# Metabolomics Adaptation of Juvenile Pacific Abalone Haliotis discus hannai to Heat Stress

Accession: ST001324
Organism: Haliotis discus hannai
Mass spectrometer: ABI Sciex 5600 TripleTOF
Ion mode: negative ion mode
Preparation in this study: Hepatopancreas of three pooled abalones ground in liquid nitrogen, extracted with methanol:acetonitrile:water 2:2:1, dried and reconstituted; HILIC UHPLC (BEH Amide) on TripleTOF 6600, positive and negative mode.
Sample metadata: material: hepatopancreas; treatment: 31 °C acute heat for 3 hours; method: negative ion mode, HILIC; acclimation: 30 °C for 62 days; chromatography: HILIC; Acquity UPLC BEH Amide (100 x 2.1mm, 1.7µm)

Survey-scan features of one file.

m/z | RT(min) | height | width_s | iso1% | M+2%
309.133 | 4.84 | 2.7e3 | 5 | 19 | -
283.043 | 4.84 | 2.7e3 | 9 | - | -
105.024 | 4.84 | 2.5e3 | 8 | - | -
407.261 | 4.84 | 2.2e3 | 5 | - | -
371.255 | 4.84 | 1.9e3 | 13 | - | -
709.523 | 4.84 | 1.8e3 | 3 | - | -
492.146 | 4.84 | 1.8e3 | 7 | 24 | -
334.166 | 4.84 | 1.7e3 | 10 | - | -
804.323 | 4.84 | 1.7e3 | 10 | 49 | -
427.146 | 4.84 | 1.5e3 | 11 | - | -
555.183 | 4.84 | 1.3e3 | 6 | - | -
132.036 | 4.84 | 1.3e3 | 4 | - | -
215.043 | 4.85 | 1.5e4 | 9 | 8 | -
113.029 | 4.85 | 1.3e4 | 5 | - | -
469.326 | 4.85 | 1.1e4 | 3 | 26 | 5
239.088 | 4.85 | 9.5e3 | 4 | - | -
225.056 | 4.85 | 5.5e3 | 10 | - | -
143.041 | 4.85 | 5.4e3 | 11 | - | -
141.023 | 4.85 | 5.2e3 | 12 | - | -
375.126 | 4.85 | 3.3e3 | 3 | - | -
139.032 | 4.85 | 2.2e3 | 11 | - | -
311.182 | 4.85 | 2.0e3 | 6 | - | -
237.102 | 4.85 | 1.8e3 | 5 | - | -
514.128 | 4.85 | 1.8e3 | 5 | - | -
412.160 | 4.85 | 1.6e3 | 3 | - | -
385.229 | 4.85 | 1.5e3 | 4 | - | -
394.121 | 4.85 | 1.5e3 | 3 | - | -
325.200 | 4.85 | 1.5e3 | 7 | 24 | -
800.295 | 4.85 | 1.4e3 | 5 | 64 | -
254.046 | 4.85 | 1.4e3 | 7 | - | -
219.062 | 4.85 | 1.4e3 | 4 | - | -
284.058 | 4.86 | 1.3e4 | 5 | 10 | -
242.063 | 4.86 | 7.3e3 | 8 | - | -
177.049 | 4.86 | 6.5e3 | 10 | 9 | -
196.070 | 4.86 | 6.3e3 | 4 | 11 | -
149.052 | 4.86 | 5.7e3 | 11 | - | -
546.199 | 4.86 | 4.5e3 | 3 | - | -
359.136 | 4.86 | 4.3e3 | 3 | - | -
101.029 | 4.86 | 3.9e3 | 5 | - | -
71.017 | 4.86 | 3.7e3 | 5 | - | -
271.142 | 4.86 | 3.5e3 | 7 | - | -
238.062 | 4.86 | 3.2e3 | 3 | - | -
467.093 | 4.86 | 3.0e3 | 13 | - | -
85.033 | 4.86 | 3.0e3 | 9 | - | -
302.071 | 4.86 | 2.6e3 | 5 | - | -
662.279 | 4.86 | 2.4e3 | 3 | - | -
206.019 | 4.86 | 2.2e3 | 5 | - | -
376.141 | 4.86 | 2.0e3 | 5 | - | -
87.012 | 4.86 | 1.9e3 | 11 | - | -
405.130 | 4.86 | 1.8e3 | 6 | - | -
198.043 | 4.86 | 1.8e3 | 9 | - | -
476.131 | 4.86 | 1.6e3 | 4 | - | -
205.063 | 4.86 | 1.6e3 | 6 | - | -
72.996 | 4.86 | 1.6e3 | 3 | - | -
155.006 | 4.86 | 1.6e3 | 6 | - | -
378.119 | 4.86 | 1.4e3 | 8 | - | -
265.160 | 4.86 | 1.3e3 | 6 | - | -
129.024 | 4.86 | 1.3e3 | 9 | - | -
294.133 | 4.87 | 1.4e4 | 3 | 14 | -
209.076 | 4.87 | 1.1e4 | 3 | 11 | -
446.154 | 4.87 | 9.1e3 | 3 | 18 | -
512.179 | 4.87 | 5.3e3 | 3 | 29 | -
247.105 | 4.87 | 3.9e3 | 4 | - | -
131.040 | 4.87 | 3.8e3 | 7 | - | -
182.040 | 4.87 | 3.5e3 | 12 | - | -
441.293 | 4.87 | 2.7e3 | 3 | - | -
327.243 | 4.87 | 2.3e3 | 10 | - | -
272.059 | 4.87 | 2.2e3 | 3 | - | -
573.238 | 4.87 | 1.9e3 | 7 | 48 | -
274.156 | 4.87 | 1.7e3 | 6 | - | -
654.225 | 4.87 | 1.7e3 | 3 | - | -
293.190 | 4.87 | 1.6e3 | 13 | - | -
802.306 | 4.87 | 1.5e3 | 12 | 51 | -
586.232 | 4.88 | 3.2e3 | 4 | 30 | -
365.106 | 4.88 | 2.1e3 | 8 | - | -
709.260 | 4.88 | 1.8e3 | 3 | - | -
524.211 | 4.88 | 1.5e3 | 3 | - | -
418.171 | 4.88 | 1.4e3 | 3 | - | -
430.214 | 4.89 | 4.3e3 | 4 | - | -
198.053 | 4.89 | 3.6e3 | 3 | - | -
432.268 | 4.89 | 3.2e3 | 10 | - | -
277.118 | 4.89 | 3.2e3 | 5 | - | -
292.118 | 4.89 | 2.9e3 | 4 | - | -
470.185 | 4.89 | 1.8e3 | 4 | - | -
308.176 | 4.91 | 4.6e3 | 4 | - | -
455.309 | 4.91 | 4.6e3 | 3 | - | -
185.103 | 4.91 | 3.5e3 | 2 | - | -
532.206 | 4.91 | 3.1e3 | 5 | - | -
220.093 | 4.91 | 2.3e3 | 4 | - | -
386.248 | 4.91 | 2.1e3 | 8 | 24 | -
273.158 | 4.91 | 2.0e3 | 7 | - | -
307.099 | 4.91 | 1.7e3 | 9 | - | -
487.329 | 4.92 | 2.7e3 | 13 | - | -
449.225 | 4.93 | 2.6e3 | 4 | - | -
229.130 | 4.94 | 5.4e3 | 4 | - | -
345.078 | 4.94 | 2.7e3 | 3 | - | -
278.094 | 4.94 | 1.6e3 | 3 | - | -
407.186 | 4.95 | 2.4e3 | 4 | - | -
261.120 | 4.97 | 1.3e3 | 3 | - | -
256.062 | 4.98 | 5.0e3 | 11 | - | -
253.104 | 4.99 | 2.1e3 | 3 | - | -
474.771 | 4.99 | 1.4e3 | 8 | - | -
273.121 | 5.00 | 7.2e3 | 3 | 15 | -
390.822 | 5.00 | 3.5e3 | 8 | - | -
101.065 | 5.00 | 2.1e3 | 34 | - | -
792.758 | 5.00 | 2.0e3 | 5 | - | -
768.705 | 5.00 | 1.5e3 | 3 | - | -
519.146 | 5.00 | 1.4e3 | 5 | - | -
142.982 | 5.00 | 1.4e3 | 6 | - | -
546.850 | 5.02 | 1.4e4 | 5 | 11 | 43
644.832 | 5.02 | 1.3e4 | 4 | 12 | 50
604.894 | 5.02 | 1.1e4 | 4 | 16 | 48
786.813 | 5.02 | 1.0e4 | 4 | - | -
628.801 | 5.02 | 9.7e3 | 5 | 20 | 77
784.828 | 5.02 | 8.4e3 | 4 | 18 | -
690.822 | 5.02 | 7.8e3 | 4 | 16 | -
788.801 | 5.02 | 7.2e3 | 3 | 20 | -
728.772 | 5.02 | 6.9e3 | 4 | 21 | -
726.785 | 5.02 | 6.8e3 | 4 | 30 | -
592.843 | 5.02 | 5.1e3 | 5 | - | -
826.751 | 5.02 | 4.9e3 | 4 | 31 | -
256.978 | 5.02 | 4.9e3 | 3 | - | -
886.775 | 5.02 | 4.5e3 | 4 | 22 | -
824.765 | 5.02 | 4.3e3 | 4 | 25 | -
888.756 | 5.02 | 4.1e3 | 6 | - | -
884.791 | 5.02 | 4.0e3 | 3 | - | -
840.798 | 5.02 | 4.0e3 | 4 | 18 | 69
730.749 | 5.02 | 3.8e3 | 6 | 37 | -
790.783 | 5.02 | 3.3e3 | 4 | 30 | -
924.731 | 5.02 | 3.1e3 | 4 | - | -
732.734 | 5.02 | 2.8e3 | 7 | - | -
926.714 | 5.02 | 2.8e3 | 5 | 38 | -
984.756 | 5.02 | 2.8e3 | 4 | - | -
986.741 | 5.02 | 2.6e3 | 4 | - | -
648.889 | 5.02 | 2.6e3 | 4 | - | -
510.912 | 5.02 | 2.3e3 | 4 | - | -
830.713 | 5.02 | 2.3e3 | 6 | 40 | -
982.775 | 5.02 | 2.2e3 | 5 | - | -
922.744 | 5.02 | 2.1e3 | 4 | - | -
892.717 | 5.02 | 2.1e3 | 5 | - | -
412.928 | 5.02 | 2.0e3 | 3 | - | -
928.695 | 5.02 | 2.0e3 | 5 | 39 | -
1024.697 | 5.02 | 2.0e3 | 4 | - | -
882.808 | 5.02 | 2.0e3 | 3 | - | -
684.768 | 5.02 | 1.9e3 | 5 | - | -
1082.739 | 5.02 | 1.9e3 | 3 | - | -
729.761 | 5.02 | 1.7e3 | 5 | - | -
710.783 | 5.02 | 1.6e3 | 3 | - | -
631.778 | 5.02 | 1.6e3 | 6 | - | -
1080.756 | 5.02 | 1.5e3 | 3 | - | -
496.819 | 5.02 | 1.5e3 | 8 | - | -
680.773 | 5.02 | 1.5e3 | 3 | - | -
930.680 | 5.02 | 1.5e3 | 6 | - | -
536.757 | 5.02 | 1.4e3 | 8 | - | -
866.688 | 5.02 | 1.4e3 | 6 | - | -
864.696 | 5.02 | 1.4e3 | 6 | - | -
832.690 | 5.02 | 1.4e3 | 3 | 39 | 69
962.684 | 5.02 | 1.3e3 | 4 | - | -
794.745 | 5.02 | 1.3e3 | 6 | - | -
432.836 | 5.03 | 1.4e4 | 6 | 8 | -
212.967 | 5.03 | 1.3e4 | 6 | - | -
196.935 | 5.03 | 1.3e4 | 8 | - | -
530.818 | 5.03 | 1.0e4 | 6 | 13 | 55
742.816 | 5.03 | 8.4e3 | 4 | 13 | 54
828.734 | 5.03 | 4.9e3 | 4 | 24 | -
632.770 | 5.03 | 3.9e3 | 6 | - | -
692.804 | 5.03 | 3.4e3 | 5 | - | -
586.787 | 5.03 | 2.7e3 | 6 | - | -
570.755 | 5.03 | 2.3e3 | 6 | 19 | 60
1022.716 | 5.03 | 2.3e3 | 4 | - | -
214.965 | 5.03 | 2.3e3 | 6 | - | -
668.735 | 5.03 | 2.1e3 | 6 | - | -
550.905 | 5.03 | 2.1e3 | 5 | - | -
766.719 | 5.03 | 2.1e3 | 4 | - | -
594.821 | 5.03 | 2.0e3 | 7 | - | -
1084.722 | 5.03 | 1.9e3 | 4 | - | -
670.724 | 5.03 | 1.8e3 | 6 | - | -
988.725 | 5.03 | 1.8e3 | 6 | - | -
1026.683 | 5.03 | 1.6e3 | 5 | - | -
650.886 | 5.03 | 1.6e3 | 4 | - | -
782.751 | 5.03 | 1.5e3 | 4 | - | -
938.779 | 5.03 | 1.4e3 | 6 | - | -
278.943 | 5.03 | 1.4e3 | 11 | - | -
1062.643 | 5.03 | 1.4e3 | 3 | - | -
694.779 | 5.03 | 1.4e3 | 5 | - | -
256.178 | 5.03 | 1.4e3 | 11 | - | -
299.017 | 5.03 | 1.3e3 | 8 | - | -
396.859 | 5.04 | 5.5e3 | 8 | - | -
532.798 | 5.04 | 5.1e3 | 8 | - | -
374.791 | 5.04 | 3.7e3 | 8 | - | -
472.773 | 5.04 | 3.5e3 | 8 | - | -
488.805 | 5.04 | 3.2e3 | 7 | - | -
436.795 | 5.04 | 2.8e3 | 8 | - | -
338.832 | 5.04 | 2.0e3 | 9 | - | -
734.711 | 5.04 | 1.7e3 | 6 | - | -
300.874 | 5.04 | 1.7e3 | 8 | - | -
376.923 | 5.04 | 1.3e3 | 9 | - | -
116.965 | 5.05 | 1.2e4 | 10 | - | -
292.842 | 5.05 | 5.9e3 | 8 | - | -
298.875 | 5.05 | 5.9e3 | 9 | - | -
511.375 | 5.05 | 5.6e3 | 15 | 35 | -
154.921 | 5.05 | 4.4e3 | 10 | - | -
398.836 | 5.05 | 2.5e3 | 9 | - | -
220.050 | 5.05 | 2.2e3 | 3 | - | -
429.292 | 5.05 | 1.6e3 | 17 | 32 | -
279.100 | 5.05 | 1.5e3 | 3 | - | -
376.789 | 5.05 | 1.3e3 | 8 | - | -
451.351 | 5.06 | 1.2e4 | 17 | 26 | 5
198.915 | 5.06 | 4.8e3 | 10 | - | -
149.052 | 5.06 | 4.6e3 | 10 | - | -
369.268 | 5.06 | 4.5e3 | 16 | - | -
219.108 | 5.06 | 2.0e3 | 4 | - | -
72.972 | 5.06 | 1.4e3 | 11 | - | -
220.898 | 5.07 | 2.1e3 | 9 | - | -
456.278 | 5.07 | 1.7e3 | 3 | - | -
163.068 | 5.07 | 1.6e3 | 8 | - | -
102.060 | 5.08 | 1.5e3 | 3 | - | -
197.043 | 5.08 | 1.5e3 | 3 | - | -
513.356 | 5.08 | 1.5e3 | 16 | - | -
557.358 | 5.10 | 4.4e3 | 4 | 30 | -
611.447 | 5.10 | 1.6e3 | 3 | - | -
525.354 | 5.10 | 1.4e3 | 8 | - | -
325.130 | 5.11 | 3.4e3 | 4 | - | -
320.081 | 5.12 | 4.7e3 | 3 | - | -
312.053 | 5.12 | 2.3e3 | 3 | - | -
243.030 | 5.13 | 4.1e3 | 4 | - | -
189.097 | 5.15 | 1.0e4 | 3 | 10 | -
273.159 | 5.15 | 8.8e3 | 5 | 14 | -
145.068 | 5.15 | 4.0e3 | 4 | - | -
272.094 | 5.15 | 3.2e3 | 3 | - | -
362.099 | 5.15 | 3.2e3 | 5 | 19 | -
256.098 | 5.16 | 1.6e4 | 3 | - | -
316.121 | 5.16 | 5.3e3 | 3 | - | -
576.372 | 5.16 | 4.8e3 | 15 | 32 | 10
396.145 | 5.16 | 1.9e3 | 13 | - | -
360.123 | 5.16 | 1.9e3 | 3 | - | -
286.073 | 5.16 | 1.8e3 | 5 | - | -
160.069 | 5.16 | 1.4e3 | 5 | - | -
430.252 | 5.16 | 1.4e3 | 4 | - | -
503.226 | 5.16 | 1.3e3 | 3 | - | -
235.093 | 5.17 | 1.1e4 | 3 | - | -
294.170 | 5.17 | 9.5e3 | 3 | 14 | -
175.069 | 5.17 | 5.5e3 | 3 | - | -
284.057 | 5.17 | 4.2e3 | 8 | 12 | -
193.080 | 5.17 | 4.1e3 | 3 | - | -
290.110 | 5.17 | 1.4e3 | 5 | - | -
167.028 | 5.18 | 4.3e3 | 4 | 10 | -
96.964 | 5.18 | 1.6e3 | 9 | - | -
569.272 | 5.18 | 1.6e3 | 3 | - | -
386.247 | 5.18 | 1.6e3 | 23 | - | -
377.175 | 5.20 | 7.5e3 | 6 | 16 | -
165.048 | 5.20 | 7.4e3 | 7 | 6 | -
154.025 | 5.21 | 5.1e3 | 3 | - | -
259.142 | 5.21 | 1.3e3 | 8 | - | -
286.201 | 5.22 | 2.8e3 | 8 | 14 | -
490.230 | 5.22 | 2.6e3 | 3 | - | -
304.130 | 5.22 | 2.1e3 | 3 | - | -
256.062 | 5.22 | 1.3e3 | 15 | - | -
291.133 | 5.23 | 1.9e3 | 3 | - | -
175.000 | 5.23 | 1.6e3 | 17 | - | -
438.183 | 5.23 | 1.6e3 | 15 | - | -
245.055 | 5.25 | 4.0e3 | 3 | - | -
363.158 | 5.25 | 1.5e3 | 5 | 23 | -
275.101 | 5.26 | 2.0e3 | 6 | - | -
881.399 | 5.26 | 1.4e3 | 5 | - | -
621.294 | 5.26 | 1.4e3 | 4 | - | -
292.118 | 5.26 | 1.3e3 | 5 | - | -
487.329 | 5.30 | 2.9e3 | 25 | 33 | 45
157.130 | 5.30 | 2.0e3 | 29 | 14 | -
274.117 | 5.30 | 1.7e3 | 3 | - | -
584.247 | 5.30 | 1.5e3 | 5 | 32 | -
214.076 | 5.31 | 7.7e3 | 5 | - | -
360.088 | 5.31 | 2.6e3 | 3 | - | -
280.020 | 5.32 | 1.3e4 | 3 | - | -
429.156 | 5.32 | 1.4e3 | 5 | - | -
264.054 | 5.34 | 9.6e3 | 5 | 9 | -
205.092 | 5.34 | 4.2e3 | 5 | - | -
152.046 | 5.35 | 5.3e3 | 4 | - | -
330.137 | 5.35 | 3.0e3 | 4 | - | -
172.033 | 5.35 | 1.7e3 | 4 | - | -
470.186 | 5.36 | 5.3e3 | 4 | 24 | -
60.995 | 5.36 | 4.0e3 | 27 | - | -
503.225 | 5.36 | 2.1e3 | 4 | 27 | -
497.048 | 5.36 | 2.0e3 | 3 | - | -
185.102 | 5.36 | 1.7e3 | 5 | - | -
272.057 | 5.36 | 1.7e3 | 4 | - | -
609.199 | 5.37 | 1.7e3 | 4 | - | -
196.038 | 5.39 | 1.4e4 | 3 | - | -
456.153 | 5.39 | 2.6e3 | 3 | - | -
228.065 | 5.39 | 2.3e3 | 3 | - | -
710.292 | 5.39 | 2.0e3 | 2 | - | -
108.017 | 5.40 | 1.1e4 | 3 | - | -
560.377 | 5.40 | 8.7e3 | 3 | 26 | -
491.179 | 5.40 | 6.2e3 | 5 | 21 | -
63.965 | 5.40 | 5.3e3 | 3 | - | -
478.293 | 5.40 | 5.3e3 | 3 | 24 | -
830.339 | 5.40 | 4.1e3 | 2 | - | -
464.167 | 5.40 | 3.7e3 | 3 | - | -
930.397 | 5.40 | 3.0e3 | 3 | 35 | -
163.032 | 5.40 | 2.0e3 | 6 | - | -
494.289 | 5.40 | 1.7e3 | 20 | 34 | -
190.025 | 5.40 | 1.6e3 | 5 | - | -
476.188 | 5.41 | 1.4e4 | 4 | 23 | -
199.048 | 5.41 | 7.9e3 | 3 | - | -
122.981 | 5.41 | 4.0e3 | 5 | - | -
145.068 | 5.41 | 3.7e3 | 5 | - | -
79.961 | 5.41 | 2.8e3 | 8 | - | -
191.065 | 5.41 | 2.7e3 | 6 | 10 | -
119.981 | 5.41 | 1.8e3 | 5 | - | -
216.072 | 5.41 | 1.6e3 | 5 | - | -
370.253 | 5.43 | 9.7e3 | 21 | 21 | -
356.235 | 5.43 | 4.5e3 | 6 | 19 | -
130.057 | 5.43 | 4.1e3 | 4 | - | -
483.341 | 5.43 | 4.1e3 | 6 | 30 | -
116.040 | 5.43 | 2.5e3 | 4 | - | -
144.073 | 5.43 | 2.4e3 | 24 | - | -
815.289 | 5.43 | 2.2e3 | 3 | - | -
342.219 | 5.43 | 1.6e3 | 9 | - | -
432.267 | 5.44 | 9.6e3 | 15 | 24 | 5
243.146 | 5.44 | 8.4e3 | 5 | 12 | -
225.171 | 5.44 | 6.8e3 | 26 | 16 | -
506.224 | 5.44 | 4.9e3 | 3 | - | -
449.199 | 5.44 | 4.0e3 | 4 | 25 | -
327.244 | 5.44 | 3.4e3 | 6 | 21 | -
279.113 | 5.44 | 3.3e3 | 3 | - | -
445.153 | 5.44 | 2.5e3 | 4 | - | -
229.130 | 5.44 | 2.5e3 | 12 | - | -
502.349 | 5.44 | 2.0e3 | 15 | 31 | -
213.171 | 5.44 | 1.9e3 | 5 | - | -
347.127 | 5.44 | 1.6e3 | 3 | - | -
270.196 | 5.44 | 1.5e3 | 8 | - | -
530.345 | 5.44 | 1.5e3 | 21 | - | -
161.053 | 5.44 | 1.5e3 | 7 | - | -
215.114 | 5.44 | 1.5e3 | 6 | - | -
256.179 | 5.44 | 1.4e3 | 3 | - | -
119.022 | 5.44 | 1.4e3 | 24 | - | -
241.167 | 5.44 | 1.4e3 | 4 | - | -
230.063 | 5.44 | 1.4e3 | 3 | - | -
469.325 | 5.44 | 1.3e3 | 15 | 42 | -
492.146 | 5.45 | 5.2e3 | 3 | 22 | -
397.153 | 5.45 | 3.8e3 | 3 | 17 | -
486.182 | 5.45 | 2.1e3 | 3 | - | -
649.288 | 5.45 | 2.1e3 | 2 | - | -
336.074 | 5.45 | 1.9e3 | 4 | - | -
182.040 | 5.45 | 1.8e3 | 3 | - | -
187.107 | 5.46 | 5.4e3 | 3 | - | -
547.252 | 5.46 | 4.2e3 | 3 | - | -
383.139 | 5.46 | 1.9e3 | 3 | - | -
451.130 | 5.46 | 1.4e3 | 3 | - | -
122.973 | 5.48 | 8.6e3 | 3 | - | -
511.154 | 5.48 | 5.2e3 | 4 | - | -
128.040 | 5.48 | 2.1e3 | 16 | - | -
593.163 | 5.48 | 1.9e3 | 3 | - | -
276.020 | 5.49 | 2.7e3 | 6 | - | -
604.050 | 5.50 | 4.1e3 | 5 | - | -
604.900 | 5.50 | 3.8e3 | 6 | 41 | -
522.042 | 5.50 | 3.5e3 | 5 | - | -
252.058 | 5.50 | 3.3e3 | 3 | - | -
440.035 | 5.50 | 3.2e3 | 5 | - | -
374.060 | 5.50 | 3.0e3 | 5 | - | -
358.028 | 5.50 | 2.8e3 | 4 | - | -
292.052 | 5.50 | 2.3e3 | 5 | - | -
436.947 | 5.50 | 2.1e3 | 7 | - | -
210.047 | 5.50 | 1.9e3 | 6 | - | -
562.037 | 5.50 | 1.8e3 | 5 | - | -
644.045 | 5.50 | 1.6e3 | 3 | - | -
557.981 | 5.51 | 1.2e4 | 4 | 17 | -
651.973 | 5.51 | 8.9e3 | 3 | 43 | -
536.976 | 5.51 | 5.9e3 | 4 | - | -
581.943 | 5.51 | 5.7e3 | 4 | - | -
826.959 | 5.51 | 5.3e3 | 4 | - | -
712.973 | 5.51 | 4.6e3 | 3 | - | -
487.955 | 5.51 | 4.5e3 | 5 | - | -
327.063 | 5.51 | 4.1e3 | 3 | - | -
495.973 | 5.51 | 4.0e3 | 4 | - | -
140.594 | 5.51 | 3.5e3 | 5 | - | -
416.074 | 5.51 | 3.5e3 | 5 | - | -
768.912 | 5.51 | 3.2e3 | 5 | 76 | -
601.939 | 5.51 | 3.2e3 | 4 | - | -
466.949 | 5.51 | 3.2e3 | 4 | - | -
446.948 | 5.51 | 3.0e3 | 5 | - | -
507.950 | 5.51 | 3.0e3 | 5 | - | -
686.056 | 5.51 | 2.8e3 | 3 | - | -
499.936 | 5.51 | 2.7e3 | 5 | - | -
777.940 | 5.51 | 2.5e3 | 3 | - | -
746.950 | 5.51 | 2.5e3 | 4 | - | -
600.964 | 5.51 | 2.4e3 | 5 | - | -
442.988 | 5.51 | 2.3e3 | 5 | - | -
517.480 | 5.51 | 2.3e3 | 3 | - | -
456.068 | 5.51 | 2.3e3 | 5 | - | -
611.469 | 5.51 | 2.3e3 | 3 | - | -
552.921 | 5.51 | 2.2e3 | 4 | - | -
271.959 | 5.51 | 2.2e3 | 9 | - | -
518.955 | 5.51 | 2.2e3 | 7 | - | -
519.934 | 5.51 | 2.0e3 | 3 | - | -
613.918 | 5.51 | 1.8e3 | 3 | - | -
706.939 | 5.51 | 1.5e3 | 5 | - | -
572.921 | 5.51 | 1.4e3 | 5 | - | -
143.002 | 5.53 | 1.5e4 | 5 | - | -
786.964 | 5.53 | 1.5e4 | 4 | 38 | -
